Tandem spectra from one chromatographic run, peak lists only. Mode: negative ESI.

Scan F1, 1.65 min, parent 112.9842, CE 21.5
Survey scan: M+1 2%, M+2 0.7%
68.994 100
112.984 10

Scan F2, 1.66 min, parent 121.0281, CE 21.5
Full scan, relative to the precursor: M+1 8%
94.028 1
121.028 100

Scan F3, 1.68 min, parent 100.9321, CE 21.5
99.924 23
100.897 1
100.903 1
100.925 19
100.932 100
100.965 1

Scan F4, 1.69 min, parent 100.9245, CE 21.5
99.924 29
100.902 1
100.925 23
100.932 100
100.965 1

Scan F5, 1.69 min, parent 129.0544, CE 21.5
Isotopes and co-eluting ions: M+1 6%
69.958 100
69.962 14
84.937 18
84.983 26
85.028 36
99.924 81
101.023 12
129.054 50

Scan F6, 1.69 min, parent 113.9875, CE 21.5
68.994 95
69.998 100
97.930 73
113.987 12

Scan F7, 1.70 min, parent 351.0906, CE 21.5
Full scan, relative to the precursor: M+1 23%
96.959 3
99.924 30
131.914 100
351.088 5

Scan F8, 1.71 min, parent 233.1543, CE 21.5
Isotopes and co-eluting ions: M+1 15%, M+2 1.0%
70.914 1
233.154 100

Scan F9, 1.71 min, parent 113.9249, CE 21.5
68.994 15
69.998 13
71.088 3
84.916 1
97.930 10
113.925 100

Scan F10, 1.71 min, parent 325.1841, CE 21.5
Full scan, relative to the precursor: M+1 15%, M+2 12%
54.894 1
79.049 1
175.865 2
301.130 1
325.184 100

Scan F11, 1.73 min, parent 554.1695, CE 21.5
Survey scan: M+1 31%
100.932 13
115.919 30
158.974 100

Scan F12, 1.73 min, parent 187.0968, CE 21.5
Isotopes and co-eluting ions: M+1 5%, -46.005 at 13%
113.925 4
115.919 3
125.096 47
126.099 3
141.127 3
143.898 3
158.892 5
159.892 6
169.087 2
187.097 100

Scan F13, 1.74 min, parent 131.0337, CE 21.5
71.884 3
85.064 12
87.044 17
98.938 7
99.924 34
113.023 3
113.925 100
131.033 7

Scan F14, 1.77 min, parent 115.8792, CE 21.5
99.924 100

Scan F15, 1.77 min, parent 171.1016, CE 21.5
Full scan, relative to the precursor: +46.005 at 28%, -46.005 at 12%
59.012 3
70.024 27
99.924 4
109.064 4
127.075 33
127.111 10
128.845 3
136.891 3
155.991 3
171.102 100

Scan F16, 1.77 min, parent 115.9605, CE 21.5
99.924 100
115.960 6

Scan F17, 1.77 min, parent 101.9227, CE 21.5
99.924 100
101.923 44

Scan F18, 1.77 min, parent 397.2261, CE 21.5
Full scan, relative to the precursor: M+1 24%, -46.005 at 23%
54.420 2
60.513 2
70.539 4
70.543 13
91.461 2
107.693 2
164.491 2
380.024 2
384.312 2
397.226 100

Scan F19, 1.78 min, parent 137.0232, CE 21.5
75.897 9
93.033 66
137.023 100

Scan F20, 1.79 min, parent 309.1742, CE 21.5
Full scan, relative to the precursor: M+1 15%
99.007 2
171.103 1
183.137 2
209.118 1
209.154 1
233.155 2
265.182 1
265.218 2
291.196 7
309.175 100

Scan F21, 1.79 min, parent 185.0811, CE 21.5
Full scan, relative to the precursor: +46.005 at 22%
92.939 6
123.080 9
125.096 17
138.890 10
140.114 6
140.866 8
140.898 18
141.091 95
156.894 25
185.081 100

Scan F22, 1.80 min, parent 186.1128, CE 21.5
59.012 3
115.919 3
125.096 64
142.095 5
142.897 6
158.892 9
186.113 100

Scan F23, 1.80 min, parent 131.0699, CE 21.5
59.012 4
65.968 2
85.064 5
87.044 13
94.030 3
98.937 4
99.924 40
109.046 2
113.925 100
131.070 17

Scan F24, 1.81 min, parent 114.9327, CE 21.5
68.994 6
97.930 12
99.924 83
114.933 100

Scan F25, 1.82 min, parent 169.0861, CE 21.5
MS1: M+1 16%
53.027 3
70.936 5
70.940 7
71.049 5
97.065 3
125.060 5
125.096 100
126.099 3
134.894 3
169.086 27

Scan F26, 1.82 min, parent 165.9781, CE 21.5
51.067 2
138.055 3
165.978 100

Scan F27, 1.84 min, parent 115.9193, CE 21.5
70.435 2
70.440 1
99.924 10
115.919 100

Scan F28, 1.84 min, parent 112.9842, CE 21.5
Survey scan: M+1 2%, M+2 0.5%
68.994 100
69.809 2
112.984 10

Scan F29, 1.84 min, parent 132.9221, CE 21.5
100.932 9
115.919 100
116.920 5
132.922 19

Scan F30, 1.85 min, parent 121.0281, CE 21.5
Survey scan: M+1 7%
70.373 4
74.931 1
121.028 100

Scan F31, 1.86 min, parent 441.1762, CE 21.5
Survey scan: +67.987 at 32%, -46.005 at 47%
56.905 9
95.886 10
99.007 17
154.895 17
202.208 9
293.179 75
335.148 100

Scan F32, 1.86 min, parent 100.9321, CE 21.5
83.929 1
100.932 100

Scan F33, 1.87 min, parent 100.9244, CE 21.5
99.924 33
100.897 1
100.903 1
100.925 36
100.932 100
100.964 1

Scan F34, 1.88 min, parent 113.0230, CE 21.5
68.994 100

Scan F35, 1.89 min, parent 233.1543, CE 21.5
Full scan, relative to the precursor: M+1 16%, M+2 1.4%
70.916 1
233.154 100

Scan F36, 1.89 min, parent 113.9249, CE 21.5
68.994 14
69.998 12
71.087 2
97.930 10
113.925 100

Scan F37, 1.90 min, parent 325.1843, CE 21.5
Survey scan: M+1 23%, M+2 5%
183.013 1
325.184 100

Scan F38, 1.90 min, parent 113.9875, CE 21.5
68.994 100
69.998 75
97.930 79
104.043 3
113.988 19

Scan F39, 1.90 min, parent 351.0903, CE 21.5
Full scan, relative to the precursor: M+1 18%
96.959 8
99.924 32
131.914 100
351.091 3

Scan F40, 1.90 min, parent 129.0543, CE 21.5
69.957 69
69.961 68
84.938 12
84.984 17
85.028 21
94.023 13
99.924 100
101.023 15
129.054 66

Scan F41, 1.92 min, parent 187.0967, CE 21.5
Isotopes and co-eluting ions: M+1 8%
98.938 2
99.924 2
113.925 4
125.096 40
126.099 3
143.070 2
143.898 3
158.892 4
159.893 5
187.097 100

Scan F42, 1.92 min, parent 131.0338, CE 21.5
85.065 6
87.044 15
98.938 4
99.924 32
113.925 100
131.033 11

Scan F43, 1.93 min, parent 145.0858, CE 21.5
99.924 6
100.932 85
101.932 11
115.919 100
116.919 12
116.927 5

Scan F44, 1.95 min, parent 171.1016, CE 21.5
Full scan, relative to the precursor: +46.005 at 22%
59.012 2
70.986 14
113.925 3
127.075 30
127.111 7
171.102 100

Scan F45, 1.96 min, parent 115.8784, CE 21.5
99.924 100

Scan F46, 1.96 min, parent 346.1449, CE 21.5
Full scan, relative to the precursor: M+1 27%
149.936 2
346.145 100

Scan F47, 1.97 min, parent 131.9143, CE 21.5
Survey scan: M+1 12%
99.924 7
100.932 6
115.919 100

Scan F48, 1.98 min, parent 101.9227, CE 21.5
99.924 100
101.923 42

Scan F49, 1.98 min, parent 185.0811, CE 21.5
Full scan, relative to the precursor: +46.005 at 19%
70.877 27
90.096 7
125.096 23
138.889 10
140.898 28
141.091 88
156.894 39
185.081 100

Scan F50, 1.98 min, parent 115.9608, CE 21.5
99.924 100
115.959 5

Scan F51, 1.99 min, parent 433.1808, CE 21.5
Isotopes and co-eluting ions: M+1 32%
91.984 1
104.076 1
120.899 1
165.040 2
190.932 1
313.937 1
433.181 100

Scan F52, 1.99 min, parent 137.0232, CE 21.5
93.033 63
137.023 100

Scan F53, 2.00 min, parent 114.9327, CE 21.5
68.994 7
70.888 4
97.930 11
99.924 85
114.933 100

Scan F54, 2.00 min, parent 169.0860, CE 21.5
71.049 4
83.049 3
97.065 4
105.881 2
123.080 3
125.060 5
125.096 100
161.998 2
169.086 31

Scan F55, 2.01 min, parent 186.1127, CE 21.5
59.012 3
99.924 4
125.096 58
135.075 3
139.888 4
142.094 4
142.897 6
158.892 8
160.817 3
186.113 100

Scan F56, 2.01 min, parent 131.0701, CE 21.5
85.064 7
87.044 16
98.938 5
99.924 50
113.925 100
131.070 21

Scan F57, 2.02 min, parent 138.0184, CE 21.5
90.018 4
108.020 12
111.007 5
138.018 100

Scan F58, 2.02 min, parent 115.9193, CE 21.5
99.924 11
115.919 100

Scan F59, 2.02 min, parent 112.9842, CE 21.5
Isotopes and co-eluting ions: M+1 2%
68.994 100
112.984 9

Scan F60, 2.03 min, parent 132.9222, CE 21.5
100.932 10
115.919 100
116.919 4
132.922 18

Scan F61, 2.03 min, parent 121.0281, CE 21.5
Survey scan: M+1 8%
72.081 1
94.028 2
100.925 1
121.028 100

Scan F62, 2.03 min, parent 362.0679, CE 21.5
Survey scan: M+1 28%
118.867 2
134.006 4
161.968 3
202.928 4
256.996 10
322.770 2
344.863 2
362.068 100

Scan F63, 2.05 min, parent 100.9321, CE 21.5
99.924 26
100.898 1
100.925 24
100.932 100

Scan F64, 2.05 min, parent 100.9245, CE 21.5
83.929 2
100.925 100

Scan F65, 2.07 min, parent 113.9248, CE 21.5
68.994 17
69.998 15
97.930 11
113.925 100

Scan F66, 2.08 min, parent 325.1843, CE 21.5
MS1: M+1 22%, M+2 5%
69.756 4
325.184 100

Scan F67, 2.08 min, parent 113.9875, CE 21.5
53.919 4
68.994 100
69.998 93
97.930 69
113.988 20

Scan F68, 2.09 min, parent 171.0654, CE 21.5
67.071 11
97.929 12
109.065 10
114.932 11
115.919 15
127.075 100
127.111 28
136.890 10
144.839 9
171.065 43

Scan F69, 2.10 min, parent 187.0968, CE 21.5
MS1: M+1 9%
59.012 3
98.937 3
99.924 4
113.925 5
125.096 46
142.897 3
143.898 3
158.892 5
159.893 6
187.097 100

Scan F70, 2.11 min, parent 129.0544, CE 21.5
69.957 79
69.961 67
84.938 14
84.983 21
85.028 38
99.924 100
129.054 56

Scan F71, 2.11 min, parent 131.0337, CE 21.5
85.064 8
87.044 22
98.938 6
99.924 34
113.925 100
118.858 3
131.034 10

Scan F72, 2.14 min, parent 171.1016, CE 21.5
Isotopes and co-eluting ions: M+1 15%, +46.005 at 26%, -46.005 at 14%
99.080 3
113.925 4
114.933 5
127.075 25
127.112 7
136.891 3
153.092 2
171.102 100

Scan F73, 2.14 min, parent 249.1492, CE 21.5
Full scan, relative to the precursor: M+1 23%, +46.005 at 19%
65.603 2
70.821 10
70.826 4
80.123 2
91.706 3
112.984 5
168.549 2
223.290 2
249.149 100

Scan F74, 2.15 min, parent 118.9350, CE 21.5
99.924 39
100.925 100
101.923 52

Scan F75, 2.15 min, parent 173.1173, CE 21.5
59.012 7
85.945 9
99.924 81
100.932 27
111.080 45
115.919 84
116.927 100
129.878 13
129.935 16
173.117 44

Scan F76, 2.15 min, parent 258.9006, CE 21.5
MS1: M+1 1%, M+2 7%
99.924 4
200.858 100

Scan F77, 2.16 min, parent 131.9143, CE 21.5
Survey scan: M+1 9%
99.924 10
100.932 5
115.919 100

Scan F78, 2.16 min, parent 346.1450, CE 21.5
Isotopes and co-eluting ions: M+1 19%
56.013 1
62.943 2
70.930 5
70.934 5
212.200 2
346.145 100

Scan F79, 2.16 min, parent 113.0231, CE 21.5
68.994 100

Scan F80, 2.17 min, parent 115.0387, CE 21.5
68.994 7
97.930 10
99.924 100

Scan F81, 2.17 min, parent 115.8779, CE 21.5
70.249 13
99.924 100
115.879 8

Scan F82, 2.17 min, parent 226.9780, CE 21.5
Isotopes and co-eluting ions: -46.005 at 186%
112.984 100
143.884 6
183.138 8
201.859 6
209.118 7

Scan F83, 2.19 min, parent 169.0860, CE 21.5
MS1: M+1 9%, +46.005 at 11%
71.049 6
92.068 3
97.064 3
125.060 5
125.096 100
126.099 3
131.924 3
134.893 7
169.086 37

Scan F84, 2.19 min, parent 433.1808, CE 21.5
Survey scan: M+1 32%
80.044 1
165.040 2
339.228 1
394.046 1
433.181 100

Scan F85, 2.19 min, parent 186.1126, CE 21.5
52.051 3
70.877 9
99.924 3
125.096 70
139.888 6
141.904 4
142.094 5
142.897 4
158.892 4
186.113 100

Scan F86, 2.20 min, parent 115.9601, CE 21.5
70.656 10
99.924 100

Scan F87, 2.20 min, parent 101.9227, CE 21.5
99.924 100
101.923 39

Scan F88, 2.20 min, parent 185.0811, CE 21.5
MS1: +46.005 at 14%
90.977 8
123.080 16
125.096 23
138.890 11
139.888 10
140.899 16
141.091 100
156.894 28
185.081 90

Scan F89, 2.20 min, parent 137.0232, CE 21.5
93.033 76
137.023 100

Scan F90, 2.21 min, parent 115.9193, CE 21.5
99.924 11
115.919 100

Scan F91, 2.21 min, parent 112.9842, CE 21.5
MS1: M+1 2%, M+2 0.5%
68.994 100
112.984 10

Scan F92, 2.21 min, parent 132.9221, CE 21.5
100.932 9
115.919 100
116.919 4
132.922 19

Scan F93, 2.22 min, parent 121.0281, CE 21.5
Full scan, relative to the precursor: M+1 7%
94.028 1
121.028 100

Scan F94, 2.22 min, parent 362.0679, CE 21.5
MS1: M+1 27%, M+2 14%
134.006 3
147.160 2
169.817 2
202.928 2
256.997 10
362.068 100

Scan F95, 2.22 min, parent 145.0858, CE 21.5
83.049 2
99.924 6
100.932 80
101.932 10
115.919 100
116.919 11
116.927 6

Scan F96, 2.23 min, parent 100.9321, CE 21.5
99.924 29
100.902 1
100.925 27
100.932 100

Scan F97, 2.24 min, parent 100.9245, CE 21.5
99.924 32
100.898 1
100.925 31
100.932 100
100.964 1

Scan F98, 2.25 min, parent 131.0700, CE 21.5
69.033 4
85.064 17
87.044 39
98.938 7
99.924 50
113.925 100
131.070 28

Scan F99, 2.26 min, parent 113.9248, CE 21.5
68.994 18
69.998 16
70.028 1
82.029 1
97.930 10
113.925 100

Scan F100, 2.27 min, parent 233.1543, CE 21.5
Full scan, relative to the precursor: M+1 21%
71.086 1
71.090 1
83.049 1
159.065 1
188.942 1
233.154 100

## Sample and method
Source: Solanum lycopersicum
Mass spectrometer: Thermo Q Exactive Plus Orbitrap
Method: C30 reversed phase, negative mode
Strain: Moneymaker
Treatment: hypoxia (48 h waterlogging)
Material: roots
Extract: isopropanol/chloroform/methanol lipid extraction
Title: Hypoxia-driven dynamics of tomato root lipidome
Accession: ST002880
